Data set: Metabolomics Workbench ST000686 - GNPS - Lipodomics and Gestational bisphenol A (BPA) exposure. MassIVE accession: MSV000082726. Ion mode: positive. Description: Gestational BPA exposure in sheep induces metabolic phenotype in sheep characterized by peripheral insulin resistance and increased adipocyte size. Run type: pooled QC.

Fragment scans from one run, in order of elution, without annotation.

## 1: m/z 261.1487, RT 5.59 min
98.9758:999 99.9769:196 140.0017:547 141.0055:144 158.9931:133 159.0313:411 160.0012:115 160.0365:410 178.0623:40 201.0628:386

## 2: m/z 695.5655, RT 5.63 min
482.4897:27 488.4815:12 506.4966:14 512.5007:139 636.4941:288 693.3458:10 695.5663:999

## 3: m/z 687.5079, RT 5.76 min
184.0731:262 185.0747:42 356.0690:23 372.1024:22 627.3165:28 645.3284:60 669.3919:31 669.4832:22 670.4628:22 687.5143:999

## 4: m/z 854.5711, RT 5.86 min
184.0733:441 836.6148:999 854.5714:932

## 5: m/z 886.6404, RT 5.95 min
184.0733:169 367.1406:13 685.5583:8 703.5752:189 804.5336:7 826.5367:13 883.7932:7 886.6414:999

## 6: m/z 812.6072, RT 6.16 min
184.0733:822 185.0787:85 623.5144:82 627.5313:147 629.5076:477 727.5624:134 752.5848:86 753.5018:182 754.5389:128 794.6057:999

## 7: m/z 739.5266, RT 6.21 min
556.5058:625 680.4984:999

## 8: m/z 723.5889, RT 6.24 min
184.0737:48 265.1188:15 510.5229:12 516.5138:12 534.5274:13 540.5330:124 664.5243:282 723.5977:999

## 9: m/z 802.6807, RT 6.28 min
86.0980:78 184.0737:79 198.0891:38 219.1748:10 619.4692:19 731.6050:44 743.4589:23 772.5543:6 784.5834:13 802.6787:999

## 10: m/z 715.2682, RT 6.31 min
86.0939:59 184.0737:999 185.0807:65 211.0347:70 389.2454:221 463.2825:69 656.4737:164

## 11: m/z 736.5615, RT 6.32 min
184.0722:155 185.0766:25 186.0802:15 387.2875:26 516.5146:25 534.5230:38 595.5048:30 707.0267:24 707.5239:14 736.5649:999

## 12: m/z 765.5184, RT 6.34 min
184.0735:496 185.0760:78 579.5354:326 580.5379:999 624.5053:208

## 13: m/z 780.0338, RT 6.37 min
146.9814:112 184.0733:136 575.5013:187 597.4842:740 721.4769:999 778.0261:54

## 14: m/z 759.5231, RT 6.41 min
86.0982:34 125.0006:73 184.0734:999 185.0755:400 757.1307:111

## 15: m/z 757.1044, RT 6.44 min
184.0731:999 185.0768:121 478.3275:31 502.3288:35

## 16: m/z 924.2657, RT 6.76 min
281.0507:45 341.0182:68 355.0688:265 371.1013:256 429.0883:222 445.1198:175 503.1080:30 519.1353:25 889.2322:125 924.2687:999

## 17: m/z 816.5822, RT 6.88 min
184.0734:81 463.3269:16 478.3275:17 504.3444:20 506.3614:25 550.3287:22 633.5230:37 651.5340:13 757.5158:154 816.5829:999

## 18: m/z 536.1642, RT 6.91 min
147.0652:121 221.0842:70 281.0508:956 299.0612:181 326.9660:141 341.0174:107 415.0361:241 503.1068:363 519.1382:268 536.1650:999

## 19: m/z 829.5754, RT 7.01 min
184.0744:143 506.3636:101 507.3631:37 526.3276:116 527.3328:30 627.5346:33 687.4379:45 687.9398:34 770.5137:37 829.5768:999

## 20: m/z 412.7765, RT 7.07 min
86.0976:38 124.9994:36 163.0150:56 319.1942:999 320.1974:139 321.2109:82 323.2244:93 337.2036:237 341.2378:51 412.7771:302

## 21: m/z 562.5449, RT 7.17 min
89.0611:39 133.0859:69 177.1127:23 195.1217:363 264.2709:34 281.0502:20 363.3100:40 377.3262:28 503.1052:26 562.5395:999

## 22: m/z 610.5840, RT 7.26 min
59.0626:150 223.0511:30 279.1173:37 281.1183:37 282.1213:44 283.2621:184 311.2942:58 561.5259:29 575.4997:42 610.5801:999

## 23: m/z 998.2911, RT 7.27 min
281.0508:70 341.0176:55 355.0693:216 371.1002:249 429.0880:153 445.1203:158 503.1049:86 858.5963:28 963.2529:111 998.2899:999

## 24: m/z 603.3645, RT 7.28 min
215.1447:606 262.2548:669 269.2238:904 279.1125:230 585.4946:999

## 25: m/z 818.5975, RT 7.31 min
184.0724:238 465.3427:20 466.3479:25 635.5328:24 715.4553:31 758.4990:194 759.5245:98 776.5086:17 800.6671:15 818.6028:999

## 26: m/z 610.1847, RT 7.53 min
221.0827:97 266.9990:78 281.0504:112 285.0086:30 326.9643:27 355.0697:579 400.9818:70 415.0345:46 575.4987:43 610.1826:999

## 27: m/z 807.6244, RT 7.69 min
184.0733:49 504.3458:28 506.3632:19 605.5475:8 624.5696:97 624.6107:8 665.4539:12 748.5213:9 748.5613:144 807.6328:999

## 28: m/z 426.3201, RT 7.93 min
162.9470:159 184.0723:16 240.0317:18 264.2690:78 397.2894:27 405.7872:23 406.2812:22 417.3130:127 417.8152:74 426.3190:999

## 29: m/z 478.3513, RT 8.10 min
88.0753:481 88.1128:999 167.9965:32 189.1670:68 478.3553:873

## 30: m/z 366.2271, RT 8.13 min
88.0765:495 88.1128:999 149.0240:32 366.2263:124
